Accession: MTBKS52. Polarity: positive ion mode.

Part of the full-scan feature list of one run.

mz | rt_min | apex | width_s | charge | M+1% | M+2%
588.540 | 15.42 | 4.9e1 | 9 | - | - | -
602.566 | 15.42 | 4.6e1 | 5 | - | - | -
534.505 | 15.42 | 3.9e1 | 7 | - | - | -
551.523 | 15.42 | 3.2e1 | 5 | - | - | -
591.568 | 15.42 | 3.1e1 | 4 | - | - | -
494.456 | 15.42 | 3.0e1 | 4 | - | - | -
575.527 | 15.42 | 2.3e1 | 13 | - | - | -
656.610 | 15.42 | 2.2e1 | 2 | - | - | -
512.510 | 15.42 | 4.1e1 | 3 | - | - | -
560.506 | 15.42 | 3.6e1 | 6 | - | - | -
600.539 | 15.42 | 3.2e1 | 6 | - | - | -
528.544 | 15.42 | 2.5e1 | 4 | - | - | -
674.651 | 15.42 | 2.4e1 | 3 | - | - | -
733.440 | 15.43 | 6.4e1 | 7 | 1 | 57 | -
145.954 | 15.43 | 3.9e1 | 5 | - | - | -
706.700 | 15.43 | 2.9e1 | 6 | - | - | -
523.502 | 15.43 | 2.6e1 | 7 | - | - | -
689.659 | 15.43 | 2.2e1 | 4 | - | - | -
775.450 | 15.44 | 6.6e1 | 4 | - | - | -
144.984 | 15.44 | 5.5e1 | 13 | - | - | -
560.513 | 15.44 | 4.5e1 | 10 | - | - | -
549.521 | 15.44 | 2.3e1 | 6 | - | - | -
383.271 | 15.45 | 7.0e1 | 11 | - | - | -
496.489 | 15.45 | 3.5e1 | 5 | - | - | -
541.542 | 15.45 | 2.2e1 | 4 | - | - | -
647.634 | 15.46 | 2.4e1 | 6 | - | - | -
677.665 | 15.46 | 2.2e1 | 6 | - | - | -
141.983 | 15.47 | 8.6e1 | 18 | - | - | -
498.497 | 15.47 | 3.6e1 | 25 | - | - | -
600.407 | 15.47 | 3.4e1 | 5 | - | - | -
658.617 | 15.47 | 3.1e1 | 11 | - | - | -
623.624 | 15.47 | 2.5e1 | 4 | - | - | -
729.412 | 15.47 | 9.2e1 | 4 | 1 | 51 | 21
546.502 | 15.47 | 3.4e1 | 14 | - | - | -
617.418 | 15.47 | 3.3e1 | 4 | - | - | -
690.695 | 15.47 | 3.1e1 | 5 | - | - | -
632.610 | 15.48 | 4.4e1 | 10 | - | - | -
618.585 | 15.48 | 4.4e1 | 3 | - | - | -
630.593 | 15.48 | 3.0e1 | 3 | - | - | -
567.561 | 15.48 | 3.0e1 | 9 | - | - | -
621.613 | 15.48 | 2.9e1 | 8 | - | - | -
146.982 | 15.48 | 2.9e1 | 25 | - | - | -
614.554 | 15.48 | 2.7e1 | 4 | - | - | -
538.531 | 15.49 | 6.3e1 | 10 | - | - | -
243.884 | 15.49 | 6.3e1 | 17 | - | - | -
186.982 | 15.49 | 4.9e1 | 18 | - | - | -
522.503 | 15.49 | 4.5e1 | 8 | - | - | -
636.635 | 15.49 | 4.2e1 | 8 | - | - | -
616.580 | 15.49 | 4.0e1 | 5 | - | - | -
591.568 | 15.49 | 3.7e1 | 5 | - | - | -
494.467 | 15.49 | 3.5e1 | 7 | - | - | -
337.269 | 15.49 | 3.5e1 | 5 | - | - | -
317.279 | 15.49 | 2.9e1 | 3 | - | - | -
592.572 | 15.50 | 6.2e1 | 8 | 1 | 45 | -
582.588 | 15.50 | 4.8e1 | 5 | - | - | -
609.611 | 15.50 | 3.2e1 | 9 | - | - | -
600.552 | 15.50 | 2.8e1 | 5 | - | - | -
663.645 | 15.50 | 2.3e1 | 2 | - | - | -
561.527 | 15.50 | 2.2e1 | 4 | - | - | -
612.540 | 15.50 | 2.1e1 | 7 | - | - | -
441.310 | 15.51 | 9.6e1 | 4 | - | - | -
334.307 | 15.51 | 8.6e1 | 5 | 1 | 34 | -
650.654 | 15.51 | 4.8e1 | 11 | 1 | 40 | -
520.486 | 15.51 | 3.9e1 | 12 | - | - | -
284.911 | 15.51 | 3.4e1 | 16 | - | - | -
413.270 | 15.51 | 2.6e1 | 9 | - | - | -
528.544 | 15.51 | 2.5e1 | 7 | - | - | -
631.583 | 15.51 | 2.3e1 | 4 | - | - | -
510.496 | 15.52 | 5.2e1 | 27 | - | - | -
644.604 | 15.52 | 4.3e1 | 14 | - | - | -
463.306 | 15.52 | 3.6e1 | 3 | - | - | -
619.590 | 15.52 | 3.4e1 | 8 | - | - | -
609.601 | 15.52 | 3.2e1 | 11 | - | - | -
676.672 | 15.52 | 3.2e1 | 8 | 1 | 69 | -
427.298 | 15.52 | 3.2e1 | 12 | - | - | -
642.585 | 15.52 | 2.8e1 | 5 | - | - | -
518.469 | 15.52 | 2.6e1 | 9 | - | - | -
583.603 | 15.52 | 2.1e1 | 8 | - | - | -
608.607 | 15.53 | 5.8e1 | 24 | - | - | -
628.572 | 15.53 | 3.0e1 | 9 | - | - | -
541.554 | 15.53 | 2.9e1 | 4 | - | - | -
539.533 | 15.53 | 4.1e1 | 8 | - | - | -
690.670 | 15.53 | 2.8e1 | 8 | 1 | 64 | -
656.599 | 15.53 | 2.7e1 | 8 | - | - | -
593.588 | 15.53 | 2.7e1 | 3 | - | - | -
694.652 | 15.53 | 2.2e1 | 4 | - | - | -
101.008 | 15.54 | 2.7e1 | 22 | - | - | -
509.485 | 15.54 | 2.1e1 | 11 | - | - | -
622.625 | 15.55 | 5.8e1 | 12 | - | - | -
531.264 | 15.55 | 5.1e1 | 21 | - | - | -
662.654 | 15.55 | 4.4e1 | 15 | - | - | -
664.668 | 15.55 | 4.3e1 | 8 | - | - | -
619.605 | 15.55 | 4.0e1 | 4 | - | - | -
484.487 | 15.55 | 2.9e1 | 8 | - | - | -
633.612 | 15.55 | 2.7e1 | 9 | - | - | -
593.273 | 15.56 | 9.3e1 | 4 | 1 | 44 | -
540.542 | 15.56 | 6.1e1 | 17 | - | - | -
672.636 | 15.56 | 3.5e1 | 15 | - | - | -
482.472 | 15.56 | 2.5e1 | 4 | - | - | -
524.512 | 15.57 | 6.5e1 | 17 | 1 | 40 | -
590.564 | 15.57 | 6.2e1 | 12 | - | - | -
526.528 | 15.57 | 5.0e1 | 27 | - | - | -
577.541 | 15.57 | 4.0e1 | 9 | - | - | -
563.524 | 15.57 | 3.7e1 | 7 | - | - | -
586.532 | 15.57 | 3.5e1 | 13 | - | - | -
567.567 | 15.57 | 3.2e1 | 7 | - | - | -
580.579 | 15.58 | 7.4e1 | 22 | - | - | -
620.608 | 15.58 | 6.5e1 | 13 | - | - | -
565.539 | 15.58 | 3.4e1 | 15 | - | - | -
686.649 | 15.58 | 3.2e1 | 4 | - | - | -
640.592 | 15.58 | 2.9e1 | 3 | - | - | -
661.650 | 15.58 | 2.7e1 | 4 | - | - | -
598.619 | 15.58 | 2.6e1 | 8 | - | - | -
441.301 | 15.58 | 2.3e1 | 7 | - | - | -
569.582 | 15.58 | 2.2e1 | 4 | - | - | -
602.558 | 15.58 | 5.0e1 | 23 | - | - | -
383.261 | 15.58 | 5.0e1 | 4 | - | - | -
186.976 | 15.58 | 4.8e1 | 4 | - | - | -
182.963 | 15.58 | 4.2e1 | 8 | - | - | -
337.276 | 15.58 | 3.5e1 | 7 | - | - | -
498.505 | 15.58 | 3.2e1 | 4 | - | - | -
532.478 | 15.58 | 2.8e1 | 10 | - | - | -
575.529 | 15.58 | 2.7e1 | 4 | - | - | -
633.408 | 15.59 | 6.1e1 | 4 | - | - | -
616.405 | 15.59 | 5.7e1 | 5 | - | - | -
615.403 | 15.59 | 5.6e1 | 6 | - | - | -
648.637 | 15.59 | 5.1e1 | 18 | - | - | -
616.568 | 15.59 | 4.0e1 | 5 | - | - | -
560.519 | 15.59 | 3.9e1 | 4 | - | - | -
567.558 | 15.59 | 3.4e1 | 4 | - | - | -
628.589 | 15.59 | 2.5e1 | 5 | - | - | -
245.880 | 15.59 | 2.3e1 | 8 | - | - | -
338.339 | 15.60 | 5.2e1 | 11 | - | - | -
548.508 | 15.60 | 4.9e1 | 6 | - | - | -
605.576 | 15.60 | 3.8e1 | 4 | - | - | -
609.617 | 15.60 | 3.6e1 | 4 | - | - | -
621.604 | 15.60 | 3.5e1 | 8 | - | - | -
623.616 | 15.60 | 3.3e1 | 5 | - | - | -
535.494 | 15.60 | 2.7e1 | 7 | - | - | -
142.988 | 15.60 | 2.4e1 | 6 | - | - | -
602.565 | 15.61 | 4.7e1 | 4 | - | - | -
381.239 | 15.61 | 2.6e1 | 5 | - | - | -
706.716 | 15.61 | 2.5e1 | 14 | - | - | -
579.562 | 15.62 | 3.9e1 | 24 | - | - | -
413.263 | 15.62 | 2.8e1 | 3 | - | - | -
565.552 | 15.63 | 4.4e1 | 10 | - | - | -
678.676 | 15.63 | 4.2e1 | 9 | - | - | -
551.530 | 15.63 | 3.3e1 | 5 | - | - | -
542.554 | 15.63 | 3.2e1 | 8 | - | - | -
549.519 | 15.63 | 2.8e1 | 9 | - | - | -
698.650 | 15.63 | 2.7e1 | 10 | - | - | -
932.628 | 15.63 | 2.4e1 | 9 | - | - | -
700.670 | 15.63 | 2.4e1 | 9 | - | - | -
636.632 | 15.64 | 5.7e1 | 7 | - | - | -
539.526 | 15.64 | 3.3e1 | 4 | - | - | -
569.567 | 15.64 | 3.1e1 | 6 | - | - | -
635.618 | 15.64 | 3.1e1 | 5 | - | - | -
570.590 | 15.64 | 2.9e1 | 5 | - | - | -
622.618 | 15.64 | 6.0e1 | 4 | - | - | -
574.528 | 15.64 | 5.2e1 | 38 | - | - | -
534.499 | 15.64 | 4.9e1 | 13 | - | - | -
546.494 | 15.64 | 3.7e1 | 15 | - | - | -
600.540 | 15.64 | 3.5e1 | 9 | - | - | -
586.539 | 15.64 | 3.0e1 | 4 | - | - | -
642.584 | 15.64 | 3.0e1 | 4 | - | - | -
627.558 | 15.64 | 2.2e1 | 5 | - | - | -
937.581 | 15.65 | 1.0e2 | 14 | 1 | 56 | -
624.623 | 15.65 | 5.4e1 | 4 | - | - | -
596.606 | 15.65 | 3.9e1 | 3 | - | - | -
631.604 | 15.65 | 3.2e1 | 6 | - | - | -
406.320 | 15.66 | 5.6e1 | 3 | - | - | -
618.583 | 15.66 | 5.2e1 | 9 | - | - | -
510.496 | 15.66 | 4.9e1 | 17 | 1 | 46 | -
628.570 | 15.66 | 3.5e1 | 4 | - | - | -
639.658 | 15.66 | 3.4e1 | 7 | - | - | -
645.613 | 15.66 | 2.5e1 | 14 | - | - | -
528.543 | 15.66 | 2.2e1 | 5 | - | - | -
588.546 | 15.67 | 5.8e1 | 11 | - | - | -
674.650 | 15.67 | 3.4e1 | 7 | 1 | 67 | -
656.612 | 15.67 | 2.8e1 | 3 | - | - | -
558.503 | 15.67 | 2.4e1 | 8 | - | - | -
527.526 | 15.67 | 2.3e1 | 6 | - | - | -
718.713 | 15.67 | 2.2e1 | 4 | - | - | -
578.561 | 15.68 | 8.6e1 | 26 | - | - | -
522.499 | 15.68 | 5.4e1 | 24 | - | - | -
142.992 | 15.68 | 2.9e1 | 14 | - | - | -
576.543 | 15.69 | 7.0e1 | 29 | - | - | -
623.625 | 15.69 | 4.4e1 | 6 | - | - | -
545.342 | 15.69 | 3.5e1 | 5 | - | - | -
556.576 | 15.69 | 2.8e1 | 7 | - | - | -
575.532 | 15.69 | 2.3e1 | 5 | - | - | -
573.505 | 15.69 | 2.2e1 | 5 | - | - | -
634.625 | 15.69 | 6.9e1 | 13 | - | - | -
471.244 | 15.69 | 5.8e1 | 10 | 1 | 19 | -
630.585 | 15.69 | 5.1e1 | 8 | - | - | -
644.604 | 15.69 | 5.0e1 | 9 | - | - | -
658.610 | 15.69 | 4.5e1 | 8 | - | - | -
647.633 | 15.69 | 2.6e1 | 6 | - | - | -
650.652 | 15.70 | 5.1e1 | 7 | - | - | -
526.524 | 15.70 | 4.1e1 | 5 | - | - | -
586.518 | 15.70 | 3.3e1 | 6 | - | - | -
678.689 | 15.70 | 2.9e1 | 4 | - | - | -
592.570 | 15.71 | 8.0e1 | 4 | - | - | -
580.579 | 15.71 | 6.9e1 | 4 | - | - | -
582.583 | 15.71 | 6.4e1 | 7 | - | - | -
614.573 | 15.71 | 3.3e1 | 6 | - | - | -
538.529 | 15.72 | 8.0e1 | 10 | - | - | -
590.556 | 15.72 | 7.1e1 | 10 | - | - | -
648.634 | 15.72 | 5.6e1 | 9 | - | - | -
596.600 | 15.72 | 5.4e1 | 11 | - | - | -
686.645 | 15.72 | 3.3e1 | 4 | - | - | -
566.555 | 15.73 | 7.8e1 | 6 | - | - | -
562.529 | 15.73 | 6.7e1 | 55 | - | - | -
577.552 | 15.73 | 3.6e1 | 6 | - | - | -
600.549 | 15.73 | 3.4e1 | 4 | - | - | -
702.691 | 15.73 | 3.0e1 | 7 | - | - | -
523.503 | 15.73 | 2.3e1 | 4 | - | - | -
704.680 | 15.74 | 3.5e1 | 4 | - | - | -
498.499 | 15.74 | 3.0e1 | 7 | - | - | -
589.542 | 15.74 | 2.9e1 | 12 | - | - | -
665.671 | 15.74 | 2.7e1 | 3 | - | - | -
605.574 | 15.75 | 4.5e1 | 6 | - | - | -
243.882 | 15.75 | 4.4e1 | 5 | - | - | -
553.552 | 15.75 | 4.3e1 | 5 | - | - | -
512.512 | 15.75 | 4.3e1 | 22 | - | - | -
555.566 | 15.75 | 3.4e1 | 8 | - | - | -
690.679 | 15.75 | 2.9e1 | 4 | - | - | -
662.650 | 15.75 | 5.6e1 | 12 | 1 | 58 | -
582.589 | 15.75 | 5.5e1 | 10 | - | - | -
593.578 | 15.75 | 5.0e1 | 11 | - | - | -
600.418 | 15.75 | 4.8e1 | 6 | - | - | -
579.568 | 15.75 | 4.1e1 | 6 | - | - | -
553.548 | 15.75 | 4.0e1 | 21 | - | - | -
676.676 | 15.75 | 3.7e1 | 7 | - | - | -
603.562 | 15.75 | 3.0e1 | 8 | - | - | -
617.577 | 15.75 | 2.9e1 | 5 | - | - | -
661.628 | 15.75 | 2.9e1 | 8 | - | - | -
568.441 | 15.75 | 2.7e1 | 11 | - | - | -
692.697 | 15.75 | 2.3e1 | 5 | - | - | -
471.249 | 15.76 | 6.0e1 | 13 | - | - | -
571.401 | 15.76 | 4.7e1 | 3 | - | - | -
628.575 | 15.76 | 4.6e1 | 10 | - | - | -
637.622 | 15.76 | 4.2e1 | 4 | - | - | -
520.486 | 15.76 | 3.6e1 | 12 | - | - | -
575.536 | 15.76 | 2.8e1 | 4 | - | - | -
643.591 | 15.76 | 2.4e1 | 15 | - | - | -
712.669 | 15.76 | 2.4e1 | 6 | - | - | -
184.984 | 15.77 | 8.0e1 | 23 | - | - | -
814.507 | 15.77 | 6.5e1 | 4 | - | - | -
650.648 | 15.77 | 5.4e1 | 5 | - | - | -
398.216 | 15.77 | 5.1e1 | 3 | - | - | -
140.995 | 15.77 | 4.8e1 | 5 | - | - | -
485.346 | 15.77 | 4.6e1 | 3 | - | - | -
733.438 | 15.77 | 3.7e1 | 4 | - | - | -
577.545 | 15.77 | 3.4e1 | 3 | - | - | -
561.509 | 15.77 | 2.8e1 | 11 | - | - | -
284.906 | 15.77 | 2.2e1 | 4 | - | - | -
505.252 | 15.77 | 2.2e1 | 4 | - | - | -
528.554 | 15.77 | 2.2e1 | 3 | - | - | -
354.191 | 15.78 | 9.0e1 | 3 | 1 | 31 | 45
406.331 | 15.78 | 5.7e1 | 5 | - | - | -
630.579 | 15.78 | 4.5e1 | 3 | - | - | -
607.422 | 15.78 | 3.6e1 | 3 | - | - | -
399.204 | 15.78 | 3.3e1 | 4 | - | - | -
337.266 | 15.78 | 2.8e1 | 4 | - | - | -
517.125 | 15.78 | 2.7e1 | 3 | - | - | -
529.239 | 15.78 | 2.5e1 | 7 | - | - | -
556.578 | 15.78 | 2.3e1 | 4 | - | - | -
634.621 | 15.79 | 7.0e1 | 13 | - | - | -
551.531 | 15.79 | 4.0e1 | 7 | - | - | -
672.640 | 15.79 | 3.7e1 | 22 | - | - | -
182.963 | 15.79 | 3.6e1 | 14 | - | - | -
670.615 | 15.79 | 3.5e1 | 7 | - | - | -
649.641 | 15.79 | 3.2e1 | 4 | - | - | -
689.672 | 15.79 | 2.4e1 | 6 | - | - | -
564.544 | 15.80 | 9.0e1 | 44 | 1 | 50 | -
580.573 | 15.80 | 8.8e1 | 24 | - | - | -
594.590 | 15.80 | 7.1e1 | 17 | - | - | -
621.612 | 15.80 | 4.7e1 | 10 | - | - | -
542.550 | 15.80 | 3.1e1 | 13 | - | - | -
675.646 | 15.80 | 2.9e1 | 6 | - | - | -
506.470 | 15.80 | 2.7e1 | 8 | - | - | -
704.710 | 15.80 | 2.7e1 | 3 | - | - | -
493.232 | 15.80 | 2.6e1 | 3 | - | - | -
524.510 | 15.80 | 6.7e1 | 22 | 1 | 42 | -
540.546 | 15.80 | 6.0e1 | 18 | - | - | -
548.511 | 15.80 | 5.2e1 | 10 | - | - | -
642.593 | 15.80 | 4.1e1 | 3 | - | - | -
688.655 | 15.80 | 4.1e1 | 12 | - | - | -
537.516 | 15.80 | 3.7e1 | 11 | - | - | -
656.592 | 15.80 | 2.8e1 | 4 | - | - | -
657.611 | 15.80 | 2.6e1 | 6 | - | - | -
929.599 | 15.80 | 2.4e1 | 3 | - | - | -
530.369 | 15.80 | 2.3e1 | 4 | - | - | -
511.496 | 15.80 | 2.2e1 | 5 | - | - | -
606.591 | 15.81 | 9.1e1 | 45 | - | - | -
678.680 | 15.81 | 4.3e1 | 7 | 1 | 57 | -
600.545 | 15.81 | 3.0e1 | 3 | - | - | -
143.959 | 15.82 | 6.6e1 | 21 | - | - | -
648.644 | 15.82 | 5.6e1 | 3 | - | - | -
662.639 | 15.82 | 5.5e1 | 6 | - | - | -
650.659 | 15.82 | 5.1e1 | 4 | - | - | -
631.590 | 15.82 | 3.4e1 | 8 | - | - | -
532.474 | 15.82 | 3.4e1 | 6 | - | - | -
555.558 | 15.82 | 3.3e1 | 9 | - | - | -
666.678 | 15.82 | 3.2e1 | 5 | - | - | -
506.460 | 15.82 | 2.7e1 | 6 | - | - | -
664.663 | 15.83 | 4.7e1 | 5 | - | - | -
591.559 | 15.83 | 4.4e1 | 5 | - | - | -
141.984 | 15.83 | 4.2e1 | 18 | - | - | -
605.584 | 15.83 | 4.1e1 | 5 | - | - | -
701.667 | 15.83 | 2.6e1 | 5 | - | - | -
694.711 | 15.83 | 2.5e1 | 7 | - | - | -
552.545 | 15.84 | 8.9e1 | 56 | - | - | -
140.993 | 15.84 | 5.4e1 | 16 | - | - | -
595.593 | 15.84 | 4.7e1 | 18 | - | - | -
623.619 | 15.84 | 4.6e1 | 7 | - | - | -
508.471 | 15.84 | 4.1e1 | 6 | - | - | -
678.673 | 15.84 | 4.1e1 | 5 | - | - | -
625.635 | 15.84 | 3.4e1 | 11 | - | - | -
692.689 | 15.84 | 3.4e1 | 5 | - | - | -
700.669 | 15.84 | 2.9e1 | 3 | - | - | -
482.467 | 15.84 | 2.6e1 | 12 | - | - | -
550.530 | 15.85 | 7.9e1 | 14 | - | - | -
674.651 | 15.85 | 4.7e1 | 15 | - | - | -
243.882 | 15.85 | 3.5e1 | 4 | - | - | -
633.610 | 15.85 | 3.5e1 | 19 | - | - | -
570.586 | 15.85 | 3.3e1 | 4 | - | - | -
706.704 | 15.85 | 3.2e1 | 5 | - | - | -
651.656 | 15.85 | 3.0e1 | 17 | - | - | -
464.406 | 15.85 | 2.7e1 | 4 | - | - | -
718.698 | 15.85 | 2.6e1 | 5 | - | - | -
593.570 | 15.86 | 4.4e1 | 8 | - | - | -
619.591 | 15.86 | 3.9e1 | 19 | - | - | -
586.524 | 15.86 | 3.8e1 | 8 | 1 | 54 | -
436.356 | 15.86 | 2.6e1 | 3 | - | - | -
541.550 | 15.86 | 2.5e1 | 4 | - | - | -
547.497 | 15.86 | 2.5e1 | 8 | - | - | -
655.595 | 15.86 | 2.3e1 | 6 | - | - | -
485.340 | 15.86 | 6.6e1 | 6 | - | - | -
690.682 | 15.86 | 4.2e1 | 7 | - | - | -
635.622 | 15.86 | 4.0e1 | 18 | - | - | -
633.404 | 15.86 | 3.0e1 | 6 | - | - | -
714.683 | 15.86 | 2.2e1 | 7 | - | - | -
566.561 | 15.87 | 9.0e1 | 70 | 1 | 54 | -
578.561 | 15.87 | 8.8e1 | 45 | - | - | -
648.633 | 15.87 | 7.0e1 | 4 | - | - | -
602.556 | 15.87 | 6.1e1 | 38 | - | - | -
581.580 | 15.87 | 4.5e1 | 23 | - | - | -
637.644 | 15.87 | 3.8e1 | 6 | - | - | -
498.495 | 15.87 | 3.4e1 | 19 | - | - | -
709.711 | 15.87 | 2.3e1 | 4 | - | - | -
617.418 | 15.88 | 8.0e1 | 5 | 1 | 43 | -
590.560 | 15.88 | 7.2e1 | 15 | - | - | -
596.606 | 15.88 | 6.2e1 | 23 | 1 | 41 | 49
538.521 | 15.88 | 6.1e1 | 4 | 1 | 50 | -
601.417 | 15.88 | 5.3e1 | 3 | - | - | -
583.594 | 15.88 | 4.2e1 | 7 | - | - | -
631.580 | 15.88 | 3.5e1 | 3 | - | - | -
544.491 | 15.88 | 2.4e1 | 6 | - | - | -
536.513 | 15.89 | 6.5e1 | 60 | - | - | -
624.634 | 15.89 | 5.4e1 | 6 | - | - | -
647.626 | 15.89 | 4.2e1 | 11 | - | - | -
413.267 | 15.89 | 3.9e1 | 12 | - | - | -
565.554 | 15.89 | 3.9e1 | 7 | - | - | -
551.536 | 15.89 | 3.8e1 | 5 | - | - | -
702.688 | 15.89 | 3.6e1 | 10 | - | - | -
539.538 | 15.89 | 3.5e1 | 9 | - | - | -
506.469 | 15.89 | 2.6e1 | 5 | - | - | -
559.506 | 15.89 | 2.3e1 | 4 | - | - | -
528.546 | 15.89 | 2.3e1 | 6 | - | - | -
583.406 | 15.89 | 2.3e1 | 6 | - | - | -
615.407 | 15.89 | 2.1e1 | 3 | - | - | -
576.543 | 15.90 | 7.1e1 | 18 | - | - | -
380.210 | 15.90 | 7.0e1 | 4 | - | - | -
588.551 | 15.90 | 5.6e1 | 2 | - | - | -
565.543 | 15.90 | 5.0e1 | 18 | - | - | -
339.184 | 15.90 | 4.4e1 | 5 | - | - | -
614.562 | 15.90 | 4.1e1 | 16 | - | - | -
617.579 | 15.90 | 3.7e1 | 5 | - | - | -
146.981 | 15.90 | 3.4e1 | 18 | - | - | -
283.261 | 15.90 | 2.5e1 | 4 | - | - | -
680.690 | 15.90 | 2.5e1 | 6 | - | - | -
829.476 | 15.90 | 2.4e1 | 6 | - | - | -
397.287 | 15.91 | 6.0e1 | 5 | - | - | -
560.510 | 15.91 | 4.9e1 | 18 | - | - | -
591.560 | 15.91 | 4.4e1 | 6 | - | - | -
656.599 | 15.91 | 3.8e1 | 3 | - | - | -
645.607 | 15.91 | 3.6e1 | 12 | - | - | -
600.548 | 15.91 | 3.3e1 | 8 | - | - | -
706.716 | 15.91 | 2.6e1 | 3 | - | - | -
610.616 | 15.91 | 6.7e1 | 32 | - | - | -
662.654 | 15.91 | 5.4e1 | 10 | - | - | -
507.267 | 15.91 | 4.8e1 | 3 | - | - | -
569.572 | 15.91 | 3.4e1 | 3 | - | - | -
570.594 | 15.91 | 3.2e1 | 10 | - | - | -
665.671 | 15.91 | 3.0e1 | 12 | - | - | -
229.140 | 15.91 | 2.4e1 | 13 | - | - | -
644.603 | 15.92 | 5.0e1 | 11 | - | - | -
510.495 | 15.92 | 4.8e1 | 4 | - | - | -
